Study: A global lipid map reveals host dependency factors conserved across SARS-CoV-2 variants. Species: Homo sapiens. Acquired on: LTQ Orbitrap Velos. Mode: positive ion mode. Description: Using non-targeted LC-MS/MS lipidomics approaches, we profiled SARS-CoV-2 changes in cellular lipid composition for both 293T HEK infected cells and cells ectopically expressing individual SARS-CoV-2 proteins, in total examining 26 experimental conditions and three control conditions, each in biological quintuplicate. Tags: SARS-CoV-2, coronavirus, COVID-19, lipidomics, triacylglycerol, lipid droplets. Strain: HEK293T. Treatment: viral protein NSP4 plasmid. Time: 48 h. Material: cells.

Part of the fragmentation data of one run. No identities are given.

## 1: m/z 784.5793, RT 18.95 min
strong (>30%): 184.0023
medium (5-30%): 184.9949 186.0814 724.4631
weak (<5%): 725.6029

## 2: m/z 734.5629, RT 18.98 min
strong (>30%): 184.0716 185.0554
medium (5-30%): 186.0590
weak (<5%): 482.3729

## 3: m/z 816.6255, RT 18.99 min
strong (>30%): 631.6736 758.6296
medium (5-30%): 630.2901 675.5396 756.6778 757.9927
weak (<5%): 476.3589 797.7391 798.7565

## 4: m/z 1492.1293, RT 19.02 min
strong (>30%): 732.5380 733.5338 734.6122 758.5093 759.5486 760.5145
medium (5-30%): 746.5115 747.5533 748.5664 772.5978 773.5732 774.5648 916.7915 1432.9961

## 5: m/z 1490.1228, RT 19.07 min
strong (>30%): 732.5723 758.5566
medium (5-30%): 746.5653 772.5640 1431.1049
weak (<5%): 915.6674 941.7524

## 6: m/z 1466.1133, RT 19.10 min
strong (>30%): 732.5964 733.5420 734.5424
medium (5-30%): 731.9723 746.5841 747.5733 748.6332 916.7803 1407.0470
weak (<5%): 915.8855 917.7262

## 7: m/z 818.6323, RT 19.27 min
strong (>30%): 184.0744
medium (5-30%): 146.9827 633.5756 635.5076
weak (<5%): 95.0859 729.5508

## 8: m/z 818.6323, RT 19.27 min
strong (>30%): 633.6006
medium (5-30%): 184.0726 631.6143 632.6000 677.6844 759.5176 760.5655
weak (<5%): 635.5576 774.7469

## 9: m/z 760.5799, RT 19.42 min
strong (>30%): 183.9910
medium (5-30%): 185.0038 186.0024
weak (<5%): 413.2474 478.2237 506.3880 701.6105 717.5231

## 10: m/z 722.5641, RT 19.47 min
strong (>30%): 184.0745
medium (5-30%): 185.0781 186.0788 722.5593
weak (<5%): 184.0541

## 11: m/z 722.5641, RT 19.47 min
strong (>30%): 183.9891
medium (5-30%): 185.0138 185.9966 598.4913
weak (<5%): 705.5582

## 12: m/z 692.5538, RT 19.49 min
strong (>30%): 184.0746
medium (5-30%): 185.0783 186.0791 692.5564

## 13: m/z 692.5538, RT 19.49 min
strong (>30%): 184.0488 185.0345
medium (5-30%): 186.0557
weak (<5%): 451.4329 452.3487

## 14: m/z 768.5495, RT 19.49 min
strong (>30%): 146.9827 184.0745 563.5067 585.4887
medium (5-30%): 627.5301 709.4830
weak (<5%): 95.0863 185.0778 339.2920 340.2944

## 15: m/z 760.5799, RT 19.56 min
strong (>30%): 184.0091
medium (5-30%): 185.0173 186.0058
weak (<5%): 701.6123 717.5080

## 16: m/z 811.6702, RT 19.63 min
strong (>30%): 753.5439
medium (5-30%): 184.0025 185.1023 207.8577 605.5701 714.5713 725.4695 794.5120
weak (<5%): 186.0321 724.5882

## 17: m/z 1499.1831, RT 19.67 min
strong (>30%): 746.5694 753.5674
medium (5-30%): 760.6260 767.6595 936.7067 1440.0907
weak (<5%): 747.6443 754.3483 929.5137

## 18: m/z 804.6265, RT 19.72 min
strong (>30%): 184.0743
medium (5-30%): 605.5489 619.5743 663.5384
weak (<5%): 97.1024 109.1016 122.0811 146.9834 185.0777 198.8832 210.8323 506.6942 562.6430 690.6674

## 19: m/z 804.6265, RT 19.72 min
strong (>30%): 605.5440 619.5465 663.5319 746.5561
medium (5-30%): 184.0801 745.6859 761.4982
weak (<5%): 504.3085 744.8950 747.2260

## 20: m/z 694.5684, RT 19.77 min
strong (>30%): 184.0746
medium (5-30%): 185.0782 186.0791
weak (<5%): 184.0542

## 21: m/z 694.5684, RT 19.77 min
strong (>30%): 184.0321
medium (5-30%): 185.0419 186.0512

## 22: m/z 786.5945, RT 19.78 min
strong (>30%): 184.0553
medium (5-30%): 185.0785 186.0471
weak (<5%): 504.3320 727.5910 743.3997

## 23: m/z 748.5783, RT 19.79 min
strong (>30%): 184.0746
medium (5-30%): 185.0782 186.0791 385.2762
weak (<5%): 748.5859

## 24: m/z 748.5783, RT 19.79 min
strong (>30%): 184.0754 364.2931 385.2961
medium (5-30%): 185.0400 730.5864
weak (<5%): 186.0638 266.3320 624.6205

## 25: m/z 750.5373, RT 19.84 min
strong (>30%): 364.2799 365.2909 366.2787 386.2885 387.2740 732.5657
medium (5-30%): 385.2657
weak (<5%): 266.3105 267.3035 609.6270 731.6417

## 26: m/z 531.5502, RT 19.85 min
strong (>30%): 271.3140
medium (5-30%): 105.0010 259.3145 289.3242
weak (<5%): 180.8026 407.3835

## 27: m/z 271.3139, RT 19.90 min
strong (>30%): 82.0871 93.0914 135.0566 171.1769 172.2131
medium (5-30%): 67.0710

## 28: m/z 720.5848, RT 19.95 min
strong (>30%): 184.0744
medium (5-30%): 185.0780 186.0788

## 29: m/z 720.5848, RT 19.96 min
strong (>30%): 184.0373 185.0434
medium (5-30%): 186.0656
weak (<5%): 677.4958

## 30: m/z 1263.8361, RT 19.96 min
strong (>30%): 970.0367 970.9252 971.7999 972.6542
medium (5-30%): 491.0051 546.1747 783.6380 788.8884 809.8297 950.8204 956.7968 1075.6792 1219.9855
weak (<5%): 940.7847

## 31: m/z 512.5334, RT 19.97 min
strong (>30%): 270.3081 271.3143 289.3250
medium (5-30%): 242.2495 258.3066 288.3182 495.5295 512.5386
weak (<5%): 288.8728 343.3117 381.8074 402.4079 402.8497 494.5223

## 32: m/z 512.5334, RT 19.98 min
strong (>30%): 270.3242 271.3323 494.5926 495.5536
medium (5-30%): 242.2419 269.3285 288.3288 289.3294 482.5195 483.5595

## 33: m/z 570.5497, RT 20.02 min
strong (>30%): 225.1567 272.3033
medium (5-30%): 121.0999 123.1294 135.0663 137.0888 149.0948 207.1944 254.2589 496.4804
weak (<5%): 151.1044 158.1741 271.3355 514.5249

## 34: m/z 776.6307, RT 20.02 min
strong (>30%): 385.2756 386.2791 387.2820
medium (5-30%): 93.0703 184.0744 185.0782 292.3015 293.3046 390.2790 391.2821 392.2843 635.5050
weak (<5%): 105.0702 107.0864

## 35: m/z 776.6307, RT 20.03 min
strong (>30%): 386.2934 390.2620 391.2991 392.3014
medium (5-30%): 385.2812 387.2735 635.5825 758.5445
weak (<5%): 293.3416 591.5695 634.9389 716.4379 717.4910 733.5894

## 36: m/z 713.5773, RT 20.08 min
strong (>30%): 572.5989
medium (5-30%): 570.6171 571.6678

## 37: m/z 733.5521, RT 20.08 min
strong (>30%): 120.9670 164.0096 570.5515 592.5336
medium (5-30%): 145.9989 184.0747 448.2846 690.5110
weak (<5%): 225.2230 272.2985 401.2097 419.2203 610.5447 733.5534

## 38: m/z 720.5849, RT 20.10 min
strong (>30%): 184.0744
medium (5-30%): 185.0780 186.0788
weak (<5%): 184.0949

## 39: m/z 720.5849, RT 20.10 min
strong (>30%): 184.0497 185.0437
medium (5-30%): 186.0395

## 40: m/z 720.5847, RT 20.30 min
strong (>30%): 184.0745
medium (5-30%): 185.0781 186.0789
weak (<5%): 720.5801

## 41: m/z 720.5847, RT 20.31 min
strong (>30%): 184.0060
medium (5-30%): 184.9963 186.0337

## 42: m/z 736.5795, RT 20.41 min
strong (>30%): 184.0745
medium (5-30%): 185.0780 186.0789

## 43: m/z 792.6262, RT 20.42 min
strong (>30%): 607.6006 651.5631 734.6374
medium (5-30%): 184.0816 605.6810 606.6044 732.9467 733.6388 749.5996 774.6383
weak (<5%): 609.5765 652.2139

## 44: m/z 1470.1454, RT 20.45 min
strong (>30%): 734.5886 735.6174 736.6083
medium (5-30%): 748.6270 749.6438 750.6577 918.6593 1411.1483
weak (<5%): 919.6864

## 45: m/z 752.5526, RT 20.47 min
strong (>30%): 364.2932 365.2662 366.2636 387.2679 388.2850 389.2731 391.3016 734.5111
medium (5-30%): 361.2208 362.2698 363.3883 390.3275 392.2725 709.4254

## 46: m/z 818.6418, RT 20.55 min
strong (>30%): 184.0049 760.5139
medium (5-30%): 578.3357 633.6565 677.4840
weak (<5%): 480.3193 632.6846 758.6796

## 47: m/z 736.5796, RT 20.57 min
strong (>30%): 184.0744
medium (5-30%): 185.0779 186.0788

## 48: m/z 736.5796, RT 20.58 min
strong (>30%): 184.0640 185.1441
medium (5-30%): 186.0853

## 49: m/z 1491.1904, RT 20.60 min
strong (>30%): 731.6071 760.5947 943.6472
medium (5-30%): 730.6667 774.6524 942.6768
weak (<5%): 745.6173

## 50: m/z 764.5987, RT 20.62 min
strong (>30%): 184.0745 185.0781 186.0789
medium (5-30%): 187.0824

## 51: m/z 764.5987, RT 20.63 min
strong (>30%): 184.0427 185.0610 186.0392
medium (5-30%): 187.0317

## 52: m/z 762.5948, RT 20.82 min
strong (>30%): 184.0514
medium (5-30%): 185.0424 186.0796 378.2547 385.3186

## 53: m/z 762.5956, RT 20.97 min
strong (>30%): 184.0224
medium (5-30%): 184.9815 186.0179 719.4903
weak (<5%): 480.2604 506.2187 718.4973

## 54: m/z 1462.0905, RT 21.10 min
strong (>30%): 603.5555 744.6239 921.7118
medium (5-30%): 577.5969 743.4023 901.6901
weak (<5%): 717.3229

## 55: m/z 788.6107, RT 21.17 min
strong (>30%): 184.0060
medium (5-30%): 185.0385 186.0509 506.2790
weak (<5%): 441.2084

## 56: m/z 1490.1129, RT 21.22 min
strong (>30%): 604.7885 732.7103 744.4191 745.3578 757.9005 1038.8474 1472.3613
medium (5-30%): 603.0121 603.7837 605.4500 703.6388 746.7292 871.4645 943.9142

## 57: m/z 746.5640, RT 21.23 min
strong (>30%): 184.0744 605.5451
medium (5-30%): 135.1169 185.0773 198.0901 265.2536 266.2580 603.5383 604.5383
weak (<5%): 95.0856 97.1011 121.1014 308.2931 340.2931

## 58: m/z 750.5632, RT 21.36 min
strong (>30%): 184.0745
medium (5-30%): 185.0781 186.0789
weak (<5%): 146.9827 184.0464 707.4918

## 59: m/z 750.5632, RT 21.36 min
strong (>30%): 184.0285
medium (5-30%): 184.9731 186.0034 364.2746 392.2578 625.5154 626.4858 663.4195 706.3959 707.4858
weak (<5%): 387.2974 390.3144 609.5668 732.5648

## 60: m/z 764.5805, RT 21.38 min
strong (>30%): 378.2659 387.2789
medium (5-30%): 404.2658 746.5460
weak (<5%): 184.0256 280.2707 361.2509 623.4971

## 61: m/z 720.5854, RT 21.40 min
strong (>30%): 184.0438
medium (5-30%): 185.0405 186.0630 579.5624
weak (<5%): 479.3956 480.4011

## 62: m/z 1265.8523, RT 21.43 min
strong (>30%): 741.8056 897.5869 958.2578 974.7943 996.5495 1247.7264
medium (5-30%): 284.2332 599.4783 633.8668 795.7712 817.8774 1248.6517
weak (<5%): 856.9270

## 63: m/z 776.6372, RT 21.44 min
strong (>30%): 184.0146
medium (5-30%): 185.0113 186.0335 385.3543 392.2919 733.5026 776.6392
weak (<5%): 652.5831 732.5234 758.6009

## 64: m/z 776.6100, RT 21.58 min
strong (>30%): 184.0212
medium (5-30%): 185.0266 186.0031 385.3268 392.2953
weak (<5%): 652.6258 732.5260 733.4859 758.5768

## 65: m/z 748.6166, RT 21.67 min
strong (>30%): 184.0528 705.5417
medium (5-30%): 185.0277 186.0234 607.5734
weak (<5%): 386.2832 704.9019

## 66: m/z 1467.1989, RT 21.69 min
strong (>30%): 720.6018 721.6403 746.6742 747.6576
medium (5-30%): 734.6557 735.6232 745.7575 760.7095 761.6594 903.6263 904.7273 929.7766 930.7710 1408.1749

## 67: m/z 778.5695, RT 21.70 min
strong (>30%): 386.2847 389.3112 390.2817 392.3033 393.2994 394.3016 760.5709
medium (5-30%): 385.2798 387.2967
weak (<5%): 294.3234 295.2955 637.3884 759.6017

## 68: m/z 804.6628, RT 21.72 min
strong (>30%): 184.0746 386.2802 663.5385
medium (5-30%): 91.0554 120.9668 146.9826 164.0093 185.0786 186.0791 321.3400 385.2766 387.2826 641.5562 745.5223

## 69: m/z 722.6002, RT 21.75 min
strong (>30%): 184.0744
medium (5-30%): 185.0780 186.0788

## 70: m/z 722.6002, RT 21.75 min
strong (>30%): 184.0500 185.0538
medium (5-30%): 186.0633
weak (<5%): 705.4965

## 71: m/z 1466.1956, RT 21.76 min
strong (>30%): 720.5763 746.6309
medium (5-30%): 734.6766 760.6520 903.6890 929.6639
weak (<5%): 1407.0957

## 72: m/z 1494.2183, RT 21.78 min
strong (>30%): 746.5823 747.6315 748.5988
medium (5-30%): 760.5560 761.6341 762.6226 930.6497
weak (<5%): 929.6066 931.7378 1434.5669 1435.2594

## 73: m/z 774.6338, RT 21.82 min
strong (>30%): 184.0046
medium (5-30%): 185.0218 731.4849
weak (<5%): 186.0406 633.5612

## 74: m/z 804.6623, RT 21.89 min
strong (>30%): 390.3155 415.3399
medium (5-30%): 663.6411 786.6501
weak (<5%): 292.3123 523.4695 619.7364 746.6586

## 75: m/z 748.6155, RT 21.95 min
strong (>30%): 184.0282
medium (5-30%): 185.0187 186.0330

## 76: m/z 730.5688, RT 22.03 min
strong (>30%): 339.2914 340.2947 341.2978
medium (5-30%): 95.0856 184.0747 292.3022 293.3053 390.2797 391.2815 392.2854
weak (<5%): 97.1015 109.1018 121.1014 294.3077

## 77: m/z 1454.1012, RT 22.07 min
strong (>30%): 693.2098 733.4278 734.8783 878.7900 899.7075 1144.8057 1395.2346 1397.2031
medium (5-30%): 720.7266 735.8827 776.7207 1101.7974 1170.1028 1435.8604

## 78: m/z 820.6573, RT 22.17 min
strong (>30%): 761.5818 762.6397
medium (5-30%): 184.1257 635.7191 679.6152 802.6381
weak (<5%): 760.3251

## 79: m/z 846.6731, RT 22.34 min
strong (>30%): 661.6050 705.5479 788.6180
weak (<5%): 787.9407

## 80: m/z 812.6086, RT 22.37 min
strong (>30%): 146.9827 184.0744 628.5396 629.5429 752.5326 753.5358
medium (5-30%): 147.9861 605.5540 606.5577 607.5605 627.5362 812.6097
weak (<5%): 185.0785 751.5294

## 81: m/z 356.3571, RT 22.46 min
strong (>30%): 338.3280
medium (5-30%): 88.0898 110.1058 249.2166 268.1086 324.2305 339.4087
weak (<5%): 111.0652 264.3300 296.2172 303.3410 329.2652

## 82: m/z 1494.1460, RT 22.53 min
strong (>30%): 605.5955 606.6176 607.7075 746.7415
medium (5-30%): 692.9792 734.5911 745.2234 747.5656 748.6144 760.6926 774.8065 890.5370
weak (<5%): 1476.1760

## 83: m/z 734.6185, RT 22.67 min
strong (>30%): 593.5626
medium (5-30%): 184.0133 494.4062 537.6197 555.4188 614.6879 636.6058
weak (<5%): 313.3146 594.2637 734.6262

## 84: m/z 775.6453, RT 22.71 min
strong (>30%): 184.0744
medium (5-30%): 185.0782 634.5859 651.5911 677.5511
weak (<5%): 95.0863 146.9827 324.0242 632.5807 633.5795

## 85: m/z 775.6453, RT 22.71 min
strong (>30%): 634.5726 651.6321 717.5964 733.4594
medium (5-30%): 184.0290 386.1868 414.1919 511.2180 632.6497 633.6702 650.5749 677.6249 716.6307 732.5054

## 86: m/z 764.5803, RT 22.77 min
strong (>30%): 262.2545
medium (5-30%): 120.9668 164.0093 184.0744 250.2544 264.2702 280.2651 623.5414 721.5186
weak (<5%): 185.0781 279.2698 481.2705 586.5963 601.5585

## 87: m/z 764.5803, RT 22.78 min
strong (>30%): 262.2357 584.5632 602.6331 721.5439
medium (5-30%): 184.0581 386.2935 586.6636 623.7008
weak (<5%): 264.2818 340.4180 572.5663 601.7167 639.6516 641.6328

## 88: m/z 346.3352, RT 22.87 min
strong (>30%): 254.3090 272.3340
medium (5-30%): 81.0829 95.1049 97.1088 111.1280 123.1283 135.0543 149.1209 158.1682 163.0952
weak (<5%): 93.0616 109.0773 136.1442

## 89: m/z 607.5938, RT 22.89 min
strong (>30%): 495.2690 551.3323
medium (5-30%): 95.0856 439.2052 537.3141
weak (<5%): 102.0576 109.1016 169.7952 311.1693 315.2358 393.2177 411.0604 455.1320 473.3476

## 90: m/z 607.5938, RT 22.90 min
strong (>30%): 300.2985 551.4034 572.6330 590.6161
medium (5-30%): 299.3578 301.3189 495.3842 537.4152 550.5949 571.6362 589.7206
weak (<5%): 341.3157 552.2463 570.6151

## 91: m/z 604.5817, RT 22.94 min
strong (>30%): 264.3143 299.3021 345.4024 569.7113 586.6844 587.6329 604.5848
medium (5-30%): 282.3531 347.3954 574.5378 585.9554
weak (<5%): 305.3642 348.3445 568.8342
